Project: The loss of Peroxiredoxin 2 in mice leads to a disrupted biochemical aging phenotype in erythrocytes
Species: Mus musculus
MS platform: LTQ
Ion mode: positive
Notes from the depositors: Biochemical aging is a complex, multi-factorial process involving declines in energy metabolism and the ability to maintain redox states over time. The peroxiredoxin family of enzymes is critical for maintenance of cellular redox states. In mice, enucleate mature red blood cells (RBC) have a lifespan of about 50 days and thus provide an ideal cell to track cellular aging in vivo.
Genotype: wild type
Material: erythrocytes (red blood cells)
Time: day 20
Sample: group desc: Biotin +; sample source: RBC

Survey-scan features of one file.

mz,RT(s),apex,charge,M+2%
674.6,329,1.6e4,-,-
900.6,329,1.5e4,-,-
474.4,329,1.5e4,-,-
696.5,329,1.5e4,-,-
788.7,329,1.4e4,-,-
220.2,329,1.4e4,-,-
646.5,329,1.3e4,-,-
328.2,329,5.8e4,-,-
568.3,329,4.1e4,-,-
452.1,329,2.3e4,-,-
462.2,329,2.3e4,-,-
764.4,329,2.1e4,-,-
624.3,329,2.1e4,-,-
858.4,329,2.0e4,-,-
358.3,329,2.0e4,-,-
644.4,329,2.0e4,-,-
645.6,329,1.6e4,-,-
562.3,329,1.5e4,-,-
626.3,329,1.4e4,-,-
184.2,329,1.3e4,-,-
574.5,329,1.3e4,-,-
850.4,330,5.4e4,1,-
790.4,330,4.8e4,1,-
784.4,330,4.2e4,-,-
320.2,330,3.8e4,-,-
744.5,330,3.4e4,1,-
853.5,330,3.2e4,-,-
685.4,330,3.2e4,1,-
403.4,330,2.5e4,-,-
798.5,330,2.3e4,-,-
820.2,330,2.3e4,-,-
782.4,330,2.2e4,-,-
819.5,330,1.4e4,-,-
729.6,330,1.4e4,-,-
275.2,330,9.7e3,-,-
302.2,330,5.1e4,-,-
303.3,330,4.5e4,-,-
648.1,330,3.4e4,-,-
835.2,330,3.2e4,-,-
604.3,330,2.7e4,1,-
742.7,330,2.6e4,-,-
158.3,330,1.8e4,-,-
523.5,330,1.7e4,-,-
750.5,330,1.6e4,-,-
903.9,330,1.5e4,-,-
192.0,330,1.3e4,-,-
537.3,330,1.2e4,-,-
434.4,331,5.4e4,-,-
517.5,331,3.4e4,-,-
210.2,331,3.3e4,-,-
607.4,331,2.8e4,-,-
708.4,331,2.5e4,-,-
608.3,331,2.0e4,-,-
763.7,331,1.9e4,-,-
710.3,331,1.6e4,-,-
211.3,331,1.5e4,-,-
822.5,331,1.4e4,-,-
687.7,331,1.3e4,-,-
564.3,331,1.1e4,-,-
493.4,331,1.0e4,-,-
472.2,331,5.8e4,-,-
476.2,331,5.3e4,-,-
477.4,331,4.0e4,-,-
516.2,331,3.1e4,-,-
906.4,331,1.6e4,-,-
864.5,331,1.4e4,-,-
866.5,331,1.3e4,-,-
992.3,331,1.1e4,-,-
160.4,331,2.8e4,-,-
560.3,331,2.6e4,-,-
614.5,331,1.6e4,-,-
261.3,331,1.5e4,-,-
254.1,331,1.4e4,-,-
844.6,331,1.3e4,-,-
738.5,331,1.2e4,-,-
841.7,331,1.2e4,-,-
842.6,332,2.4e4,1,-
188.1,332,1.8e4,-,-
746.5,332,1.4e4,-,-
179.1,332,1.2e4,-,-
580.5,332,1.2e4,-,-
193.1,332,1.1e4,-,-
194.2,332,1.0e4,-,-
840.7,332,9.6e3,-,-
860.9,332,8.4e3,-,-
262.1,332,8.2e3,-,-
238.3,332,7.7e3,-,-
824.4,332,3.6e4,-,-
600.4,332,3.0e4,1,-
782.8,332,2.7e4,-,-
594.6,332,2.1e4,-,-
541.8,332,1.7e4,-,-
857.5,332,1.5e4,-,-
802.0,332,1.2e4,-,-
642.5,332,1.0e4,-,-
879.9,332,9.0e3,-,-
587.3,332,9.0e3,-,-
134.2,332,7.6e3,-,-
766.6,333,2.8e4,-,-
777.6,333,1.2e4,-,-
846.3,333,7.3e3,-,-
412.0,333,6.1e4,-,-
469.4,333,5.9e4,-,-
243.2,333,4.3e4,-,-
335.2,333,3.7e4,-,-
828.4,333,3.6e4,-,-
244.2,333,2.1e4,-,-
468.4,333,1.9e4,-,-
450.3,333,1.5e4,-,-
233.4,333,1.4e4,-,-
754.3,333,1.3e4,-,-
856.5,333,2.7e4,-,-
449.4,333,1.3e4,-,-
525.4,333,1.2e4,-,-
247.2,333,1.2e4,-,-
153.2,333,8.7e3,-,-
137.2,333,7.9e3,-,-
646.7,333,7.2e3,-,-
336.2,334,4.3e4,-,-
292.1,334,4.1e4,-,-
790.6,334,2.4e4,-,-
340.1,334,1.9e4,-,-
747.0,334,1.6e4,-,-
446.5,334,1.3e4,-,-
242.3,334,9.1e3,-,-
486.2,334,2.0e4,-,-
880.4,334,8.0e3,-,-
451.4,335,9.7e3,-,-
434.6,335,8.8e3,-,-
854.7,335,6.7e3,-,-
162.0,335,6.2e3,-,-
270.3,335,4.0e4,-,-
781.4,335,1.1e4,-,-
666.8,335,1.0e4,-,-
507.5,335,8.0e3,-,-
861.1,335,7.0e3,-,-
606.4,335,9.5e3,-,-
692.5,335,7.6e3,-,-
694.5,336,5.5e4,1,-
706.5,336,4.9e4,1,-
556.2,336,2.4e4,-,-
879.6,336,6.4e3,-,-
792.4,336,5.8e4,1,-
650.4,336,4.6e4,-,-
296.4,337,1.5e4,-,-
630.5,337,9.1e3,1,-
342.2,337,1.8e4,-,-
770.4,337,1.5e4,-,-
787.4,337,1.1e4,-,-
145.2,337,6.4e3,-,-
404.2,337,3.1e4,-,-
714.9,337,2.3e4,-,-
478.0,337,2.1e4,1,-
532.4,337,2.0e4,-,-
405.3,337,1.5e4,-,-
672.7,337,1.3e4,-,-
492.3,337,8.5e3,-,-
696.9,337,8.5e3,-,-
252.2,337,7.6e3,-,-
755.9,338,4.7e4,-,-
512.1,338,2.4e4,-,-
526.4,338,2.4e4,-,-
893.3,338,2.1e4,-,-
708.4,338,1.7e4,-,-
693.8,338,1.6e4,-,-
878.0,338,1.1e4,-,-
247.1,338,1.0e4,-,-
896.3,338,4.9e4,-,-
497.3,338,3.8e4,-,-
470.3,338,3.1e4,-,-
271.4,338,2.3e4,-,-
489.9,338,2.3e4,-,-
541.2,338,1.9e4,-,-
570.4,338,1.8e4,-,-
697.4,338,1.4e4,-,-
127.2,338,1.1e4,-,-
904.0,338,1.0e4,-,-
716.6,338,1.0e4,-,-
915.5,338,9.5e3,-,-
453.4,339,4.6e4,-,-
482.2,339,3.6e4,-,-
890.5,339,2.9e4,-,-
468.2,339,2.6e4,1,-
539.4,339,2.5e4,-,-
282.3,339,2.4e4,-,-
336.5,339,1.9e4,-,-
304.2,339,1.8e4,-,-
802.5,339,1.7e4,-,-
568.3,339,1.5e4,-,-
646.2,339,1.2e4,-,-
502.0,339,1.1e4,-,-
424.4,339,1.0e4,-,-
905.7,339,8.9e3,-,-
191.2,339,7.5e3,-,-
438.3,339,2.7e4,-,-
767.7,339,2.6e4,-,-
434.2,339,2.2e4,-,-
246.1,339,2.1e4,-,-
510.3,339,2.0e4,-,-
714.5,339,1.7e4,-,-
826.6,339,1.4e4,-,-
220.1,339,1.2e4,-,-
265.2,339,1.1e4,-,-
701.7,339,1.1e4,-,-
514.3,339,1.0e4,-,-
276.3,339,8.9e3,-,-
554.2,339,7.8e3,-,-
876.0,339,7.1e3,-,-
413.3,339,4.2e4,-,-
737.6,339,3.7e4,1,-
363.3,339,2.9e4,-,-
278.4,339,2.8e4,-,-
377.3,339,2.6e4,-,-
533.3,339,1.9e4,1,-
658.5,339,1.6e4,-,-
240.2,339,1.5e4,-,-
437.4,339,1.5e4,-,-
380.1,339,1.4e4,-,-
189.2,339,1.3e4,-,-
692.5,339,1.2e4,-,-
620.0,339,1.1e4,-,-
615.9,339,1.0e4,-,-
289.2,339,9.6e3,-,-
143.2,339,8.6e3,-,-
686.4,339,8.6e3,-,-
277.2,339,7.4e3,-,-
516.3,339,6.4e3,-,-
754.6,340,5.6e4,-,-
818.4,340,4.0e4,-,-
678.4,340,2.8e4,1,-
350.2,340,2.4e4,-,-
306.2,340,2.3e4,-,-
744.3,340,2.0e4,1,-
372.3,340,1.8e4,-,-
351.3,340,1.7e4,-,-
743.8,340,1.7e4,-,-
365.4,340,1.6e4,-,-
826.3,340,1.6e4,-,-
750.4,340,1.5e4,-,-
251.2,340,1.5e4,-,-
423.2,340,1.5e4,-,-
309.4,340,1.4e4,-,-
334.2,340,1.2e4,-,-
293.3,340,1.2e4,-,-
504.3,340,1.1e4,-,-
640.4,340,8.8e3,-,-
520.1,340,7.8e3,-,-
610.2,340,7.3e3,-,-
776.5,340,6.6e3,-,-
721.9,340,5.5e4,-,-
307.1,340,4.6e4,-,-
410.4,340,3.8e4,-,-
435.3,340,3.8e4,-,-
836.4,340,3.6e4,-,-
436.2,340,2.7e4,-,-
313.2,340,2.5e4,-,-
492.2,340,2.1e4,-,-
378.4,340,1.8e4,-,-
850.4,340,1.5e4,-,-
335.3,340,1.5e4,-,-
494.2,340,1.0e4,-,-
906.3,340,9.7e3,-,-
916.6,340,9.7e3,-,-
190.2,340,9.6e3,-,-
432.6,340,9.5e3,-,-
559.3,340,7.6e3,-,-
732.5,341,5.8e4,-,-
441.4,341,4.4e4,-,-
854.5,341,3.0e4,1,-
329.3,341,3.0e4,-,-
798.4,341,2.4e4,-,-
828.9,341,2.1e4,-,-
500.2,341,2.0e4,-,-
858.3,341,1.9e4,1,-
728.6,341,1.8e4,-,-
433.3,341,1.7e4,-,-
643.6,341,1.4e4,-,-
751.6,341,1.4e4,-,-
862.3,341,1.4e4,-,-
635.3,341,1.0e4,-,-
845.9,341,9.4e3,-,-
543.6,341,9.1e3,-,-
551.5,341,8.1e3,-,-
263.2,341,7.9e3,-,-
638.2,341,5.1e4,1,-
722.4,341,3.1e4,-,-
721.4,341,2.8e4,-,-
856.6,341,1.9e4,-,-
490.4,341,1.5e4,-,-
318.2,341,1.5e4,-,-
379.3,341,1.5e4,-,-
729.4,341,1.5e4,-,-
872.4,341,1.4e4,-,-
860.4,341,1.2e4,-,-
546.5,341,1.1e4,-,-
848.4,341,1.1e4,-,-
698.4,341,1.0e4,-,-
914.0,341,1.0e4,-,-
341.5,341,9.4e3,-,-
883.7,341,8.1e3,-,-
411.0,341,4.6e4,-,-
766.5,341,3.4e4,-,-
773.6,341,2.7e4,-,-
677.4,341,1.4e4,-,-
644.5,341,1.3e4,-,-
876.4,341,1.0e4,-,-
630.2,341,1.0e4,-,-
591.5,341,8.8e3,-,-
866.2,341,7.6e3,-,-
777.7,341,6.3e3,-,-
606.3,341,6.2e3,-,-
718.3,342,5.3e4,1,27
676.5,342,1.4e4,-,-
479.0,342,1.4e4,-,-
770.6,342,1.0e4,-,-
612.2,342,1.0e4,-,-
508.4,342,9.7e3,-,-
796.4,342,3.8e4,-,-
412.7,342,3.0e4,-,-
772.8,342,2.6e4,-,-
702.5,342,1.5e4,-,-
622.2,342,1.2e4,-,-
319.4,342,1.0e4,-,-
662.5,342,1.0e4,-,-
451.5,342,8.9e3,-,-
453.3,343,5.4e4,-,-
346.2,343,3.3e4,-,-
321.3,343,1.7e4,-,-
774.4,343,1.5e4,-,-
580.3,343,1.2e4,-,-
926.5,343,8.9e3,-,-
499.3,343,6.5e3,-,-
652.6,343,6.3e3,-,-
406.3,343,3.2e4,-,-
801.8,343,2.5e4,-,-
320.2,343,2.0e4,-,-
859.6,343,1.2e4,-,-
725.0,343,1.0e4,-,-
505.6,343,9.4e3,-,-
802.4,343,2.8e4,-,-
368.3,343,2.3e4,-,-
512.0,343,2.1e4,-,-
797.5,343,1.6e4,-,-
328.3,343,1.3e4,-,-
852.7,343,1.2e4,-,-
628.3,343,1.1e4,-,-
767.5,343,8.4e3,-,-
592.3,343,7.8e3,-,-
611.7,343,7.7e3,-,-
547.5,344,6.0e4,-,-
384.3,344,5.4e4,-,-
434.8,344,2.9e4,-,-
428.2,344,2.4e4,-,-
388.3,344,2.0e4,-,-
819.2,344,1.9e4,-,-
340.3,344,1.7e4,-,-
848.7,344,1.3e4,-,-
521.3,344,1.3e4,-,-
352.3,344,1.3e4,-,-
310.4,344,1.2e4,-,-
860.6,344,1.1e4,-,-
473.4,344,9.3e3,-,-
509.6,344,9.1e3,-,-
884.3,344,9.1e3,-,-
634.6,344,8.6e3,-,-
495.3,344,7.7e3,-,-
822.5,344,6.2e3,-,-
546.4,344,3.9e4,-,-
584.4,344,2.2e4,-,-
501.5,344,2.0e4,-,-
540.3,344,1.7e4,-,-
229.2,344,1.5e4,-,-
690.4,344,1.3e4,-,-
463.2,344,1.2e4,-,-
553.4,344,1.2e4,-,-
563.4,344,1.1e4,-,-
659.7,344,8.9e3,-,-
847.5,344,7.8e3,-,-
399.1,345,5.2e4,-,-
409.4,345,2.4e4,-,-
421.2,345,2.0e4,-,-
251.2,345,1.4e4,-,-
778.2,345,1.3e4,-,-
843.4,345,1.3e4,-,-
339.3,345,1.2e4,-,-
657.4,345,1.0e4,-,-
685.5,345,9.9e3,-,-
716.3,345,9.7e3,-,-
237.2,345,8.7e3,-,-
730.3,345,8.2e3,-,-
261.4,345,7.9e3,-,-
531.0,345,7.7e3,-,-
496.2,345,2.3e4,-,-
452.3,345,1.8e4,-,-
157.2,345,1.3e4,-,-
254.2,345,1.1e4,-,-
193.2,345,9.7e3,-,-
780.4,345,2.6e4,-,-
739.7,345,2.4e4,-,-
664.4,345,1.6e4,-,-
